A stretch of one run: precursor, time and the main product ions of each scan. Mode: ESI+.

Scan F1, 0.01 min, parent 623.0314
mz,intensity
269.925,43
287.936,45
289.932,74
290.917,50
291.928,40
329.949,44
331.945,131
333.941,46
351.952,101
353.949,45
373.957,49
393.965,240
395.961,42
413.972,155
415.967,131
455.983,201
457.979,60
475.991,234
477.986,359
478.984,40
540.005,961
541.007,100
558.016,314
623.031,999

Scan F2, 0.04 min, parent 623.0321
mz,intensity
289.931,55
291.927,38
329.949,35
331.945,99
333.941,37
351.952,76
353.949,36
393.965,194
395.961,35
413.972,127
415.968,120
455.984,168
457.980,55
475.991,189
477.986,315
478.985,40
540.004,844
541.007,94
558.016,274
623.032,999

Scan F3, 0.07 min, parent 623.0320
mz,intensity
125.966,37
269.925,44
287.937,38
289.932,65
290.917,40
329.949,40
331.945,116
333.941,39
351.952,81
353.948,46
393.964,212
395.961,37
413.971,131
415.967,139
455.983,178
457.981,60
475.991,212
477.986,348
478.980,41
540.004,886
541.007,115
558.016,273
559.017,40
623.032,999

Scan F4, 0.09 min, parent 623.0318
mz,intensity
269.925,38
289.932,69
290.917,40
291.927,37
329.949,42
331.945,104
351.952,82
353.947,46
373.958,35
393.964,216
395.960,39
413.971,127
415.967,125
455.984,171
457.980,56
475.991,204
477.986,351
478.986,40
540.004,863
541.007,105
558.015,277
623.031,999

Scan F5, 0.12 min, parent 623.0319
mz,intensity
269.925,40
289.932,55
329.949,39
331.945,99
351.953,78
353.947,41
373.957,36
393.965,210
413.971,133
415.967,110
455.983,187
457.978,49
475.990,191
477.986,333
478.984,35
540.005,867
541.007,87
558.015,278
623.032,999

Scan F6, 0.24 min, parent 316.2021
mz,intensity
80.915,42
81.038,152
84.048,57
99.018,78
102.063,999
115.012,203
123.091,319
128.083,92
151.050,74
159.044,315
160.051,48
163.052,82
176.072,107
216.107,750
217.111,62
223.072,40
316.202,409

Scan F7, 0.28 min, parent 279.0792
mz,intensity
92.020,252
95.030,53
108.017,584
122.046,89
124.061,999
125.064,66
155.990,490
156.993,43
186.014,275
204.026,547
213.096,221
279.079,117

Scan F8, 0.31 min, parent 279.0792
mz,intensity
92.019,301
95.031,62
108.017,638
122.045,89
124.061,999
125.064,58
155.990,409
186.014,259
204.026,495
205.030,42
213.097,189
279.079,95

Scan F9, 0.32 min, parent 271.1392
mz,intensity
163.050,102
165.067,999
166.070,103

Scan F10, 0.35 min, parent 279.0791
mz,intensity
91.024,69
92.020,291
93.027,97
105.018,68
105.042,170
108.017,705
109.021,132
110.034,136
122.043,67
123.055,77
124.061,999
125.045,62
131.059,51
147.056,51
155.990,609
163.051,82
177.069,64
186.013,339
187.094,63
195.081,62
196.071,69
203.066,55
204.026,623
205.031,91
213.098,259
277.007,143
279.079,245

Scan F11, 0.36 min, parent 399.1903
mz,intensity
113.938,52
115.933,252
133.945,157
337.151,999
338.154,128
373.952,59
393.965,71

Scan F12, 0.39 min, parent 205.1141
mz,intensity
72.904,52
79.023,79
84.928,48
91.025,61
106.038,88
107.047,46
120.054,140
121.063,999
122.069,71
129.045,48
132.053,55
134.072,340
135.081,70

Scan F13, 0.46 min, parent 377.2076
mz,intensity
115.933,63
130.978,65
138.105,47
163.051,417
164.049,66
177.068,999
178.072,94
207.081,381
208.086,50
253.132,46
375.209,47

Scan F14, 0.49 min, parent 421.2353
mz,intensity
177.069,999
178.071,105
207.082,486
208.084,49
253.127,48
283.140,83

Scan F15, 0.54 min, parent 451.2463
mz,intensity
177.069,999
178.069,84
207.082,561
208.084,104
253.126,137
283.140,145
449.247,42

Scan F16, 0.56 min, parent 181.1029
mz,intensity
72.904,96
79.021,127
81.039,91
91.024,531
93.040,523
94.041,60
95.056,200
97.034,59
97.939,150
105.042,270
107.058,999
113.936,190
115.028,61
119.060,267
120.067,135
121.040,71
121.075,336
122.079,58
130.052,75
131.946,65
135.092,702
136.096,56
139.052,212
145.078,221
158.943,55
163.090,718
164.094,76
181.102,391

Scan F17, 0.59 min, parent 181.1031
mz,intensity
56.907,91
72.905,84
79.022,194
91.024,380
93.040,595
95.056,263
97.939,107
105.041,593
106.048,128
107.058,999
111.019,109
113.936,192
117.043,124
118.915,121
119.058,317
120.067,81
121.039,321
121.075,352
123.054,138
125.033,76
130.054,107
135.056,87
135.093,810
139.053,131
145.078,163
148.063,99
163.089,363
181.102,380

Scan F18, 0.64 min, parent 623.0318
mz,intensity
269.924,44
287.937,39
289.932,59
331.945,110
351.953,79
353.949,40
373.958,40
393.964,213
395.960,44
413.972,137
415.967,124
455.983,180
457.979,68
475.990,212
477.985,349
540.004,903
541.007,108
558.015,304
623.031,999

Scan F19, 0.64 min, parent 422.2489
mz,intensity
85.058,46
100.083,225
114.101,999
160.110,47
422.249,231

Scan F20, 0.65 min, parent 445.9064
mz,intensity
105.042,45
133.041,52
244.932,115
259.956,999
260.959,107
386.867,226
403.893,51

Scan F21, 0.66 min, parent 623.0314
mz,intensity
269.924,40
289.932,59
290.917,45
291.929,39
331.945,100
351.953,81
353.949,43
393.964,192
395.961,40
413.971,135
415.968,127
455.983,174
457.980,65
475.991,185
477.986,330
478.985,37
540.005,874
541.008,94
558.015,293
623.031,999

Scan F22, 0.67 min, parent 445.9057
mz,intensity
244.933,121
259.956,999
260.960,113
386.868,233

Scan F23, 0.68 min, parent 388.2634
mz,intensity
114.101,999
115.103,62
149.000,75
177.069,100
207.082,105
386.261,44
388.261,285

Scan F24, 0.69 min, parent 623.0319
mz,intensity
269.925,47
289.932,75
290.916,47
291.927,37
331.945,112
351.952,85
353.948,46
373.957,38
393.965,216
395.961,40
413.972,146
415.967,132
455.984,192
457.980,64
475.990,215
477.986,364
540.005,927
541.008,108
558.016,316
623.032,999

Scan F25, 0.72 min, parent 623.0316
mz,intensity
269.924,45
287.935,40
289.932,64
290.915,44
291.929,40
329.950,38
331.945,108
333.942,37
351.951,81
353.948,47
373.957,42
393.964,225
395.961,45
413.971,135
415.967,121
455.983,186
457.979,51
475.990,206
477.986,349
540.004,910
541.007,104
558.015,298
623.031,999

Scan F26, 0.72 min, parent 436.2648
mz,intensity
100.083,204
114.101,999
115.104,86
160.112,75
436.263,222

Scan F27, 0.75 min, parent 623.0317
mz,intensity
269.924,40
289.932,62
290.917,43
291.927,48
329.949,49
331.945,117
351.952,76
353.948,44
373.959,41
393.964,208
395.962,38
413.971,133
415.967,127
455.983,192
457.981,60
475.991,194
477.986,351
478.984,39
540.005,903
541.007,100
558.015,305
623.032,999

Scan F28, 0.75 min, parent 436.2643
mz,intensity
100.084,569
114.101,999
115.104,64
146.095,62
160.114,42
436.265,242

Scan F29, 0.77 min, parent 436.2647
mz,intensity
100.083,719
101.086,81
114.101,999
115.105,76
146.095,82
436.265,372

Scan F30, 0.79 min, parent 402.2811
mz,intensity
114.101,999
115.104,70
115.933,177
133.946,99
160.111,103
402.278,119

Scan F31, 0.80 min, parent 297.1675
mz,intensity
149.000,999
150.005,124
197.108,373

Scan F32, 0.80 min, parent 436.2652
mz,intensity
100.084,999
101.088,165
114.101,555
115.103,68
146.094,140
147.095,50
436.264,244

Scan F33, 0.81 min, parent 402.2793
mz,intensity
72.905,49
114.101,999
115.104,109
115.933,233
133.946,207
160.112,184
393.966,51
400.279,47
402.277,146

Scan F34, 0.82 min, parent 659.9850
mz,intensity
177.069,518
207.082,999
208.078,47
223.110,48
253.123,78
283.140,840
284.139,56
315.166,40
475.222,46

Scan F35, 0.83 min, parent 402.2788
mz,intensity
72.047,41
114.101,999
115.105,97
115.933,258
133.946,161
160.114,110
402.279,159

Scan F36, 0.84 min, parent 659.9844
mz,intensity
177.069,503
207.082,999
208.084,112
253.125,45
283.140,829
284.144,86
315.167,40

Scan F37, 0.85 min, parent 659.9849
mz,intensity
177.069,443
207.082,999
208.085,92
253.128,90
283.140,631
284.143,50

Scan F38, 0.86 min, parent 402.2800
mz,intensity
74.899,105
114.101,999
115.106,95
115.933,683
132.993,60
133.945,533
154.940,86
160.112,260
163.054,72
164.966,67
177.072,126
212.895,66
243.926,77
245.925,95
246.909,60
247.919,111
290.913,58
295.966,114
311.935,55
326.979,56
331.945,71
333.941,55
371.962,72
393.963,67
399.237,87
400.272,95

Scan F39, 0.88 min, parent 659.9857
mz,intensity
177.068,516
178.072,40
207.082,999
208.084,78
239.109,45
253.128,45
283.139,665
284.143,81
315.170,49

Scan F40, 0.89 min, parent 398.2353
mz,intensity
72.904,57
115.932,245
133.945,210
148.991,29
151.960,30
157.948,24
247.916,36
269.919,22
287.943,22
290.917,31
305.968,19
316.931,19
316.972,21
331.936,33
371.961,21
395.959,20
398.236,999

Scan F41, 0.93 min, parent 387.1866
mz,intensity
83.017,67
115.934,66
148.998,74
164.964,50
174.996,999
175.999,112
193.012,63
227.033,71
231.062,68
275.055,103
329.194,89
331.123,537
332.120,71

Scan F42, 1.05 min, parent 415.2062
mz,intensity
107.059,161
114.101,54
119.059,999
120.063,88
135.056,173

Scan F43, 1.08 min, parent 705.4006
mz,intensity
177.070,377
178.068,50
207.082,999
208.086,112
253.128,40
283.140,607
284.142,109
329.184,46
359.197,108
644.014,95

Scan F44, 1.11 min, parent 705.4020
mz,intensity
177.068,497
178.072,49
207.081,999
208.083,93
253.129,57
283.140,923
284.142,142
359.196,114
644.011,134

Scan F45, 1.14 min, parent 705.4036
mz,intensity
177.069,622
207.081,999
208.084,79
283.140,822
284.152,96
329.188,65
359.196,114
540.008,51
622.036,86
644.011,364

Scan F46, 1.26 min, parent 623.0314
mz,intensity
125.967,36
269.924,37
289.932,62
290.916,40
331.945,97
351.951,75
353.948,43
373.957,39
393.964,198
395.959,38
413.971,127
415.968,119
455.983,172
457.979,53
475.990,182
477.986,339
478.984,35
540.004,858
541.008,90
558.015,282
623.032,999

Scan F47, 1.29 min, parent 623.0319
mz,intensity
269.925,41
289.933,72
290.916,44
329.947,39
331.945,113
333.941,42
351.952,77
353.948,45
393.965,215
395.960,43
413.972,147
415.967,131
455.983,193
457.979,59
475.991,221
477.986,360
540.004,930
541.008,103
558.016,304
559.019,38
623.032,999

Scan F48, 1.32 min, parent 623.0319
mz,intensity
269.924,41
289.932,59
291.928,36
329.949,39
331.945,108
351.953,74
353.947,35
373.958,37
393.964,198
413.971,131
415.966,111
455.984,162
457.980,58
475.991,179
477.986,351
478.985,38
540.004,841
541.007,102
558.016,263
623.032,999

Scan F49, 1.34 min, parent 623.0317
mz,intensity
269.925,43
289.933,76
290.917,47
291.928,40
329.949,41
331.945,115
333.940,44
351.951,83
353.947,48
373.957,43
393.964,224
395.961,41
413.971,149
415.967,129
455.983,183
457.980,70
475.990,204
477.986,372
478.986,42
540.004,973
541.007,110
558.015,313
559.019,39
623.032,999

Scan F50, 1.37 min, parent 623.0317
mz,intensity
269.924,40
289.931,60
290.917,37
331.945,105
351.952,77
352.937,35
353.948,48
393.964,189
395.959,35
413.971,131
415.967,110
455.983,158
457.980,53
475.990,192
477.986,333
478.984,39
540.004,862
541.007,93
558.014,274
559.015,35
623.031,999

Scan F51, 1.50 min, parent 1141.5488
mz,intensity
96.051,46
295.165,52
349.181,98
663.328,35
668.324,67
696.311,40
765.385,90
766.384,58
793.372,119
794.376,70
891.451,36
919.428,39
947.451,36
1016.496,54
1045.485,65
1113.556,330
1114.558,180
1115.569,71
1116.568,34
1141.555,999

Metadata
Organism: Moorena bouillonii
Instrument: impact HD
Extract: dichloromethane-methanol (2:1)
Shrimp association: nonshrimp
Material: cyanobacterial biomass
Setting: Solomon Islands
Project: Moorena bouillonii extracts
Keywords: Cyanobacterium, Moorena bouillonii
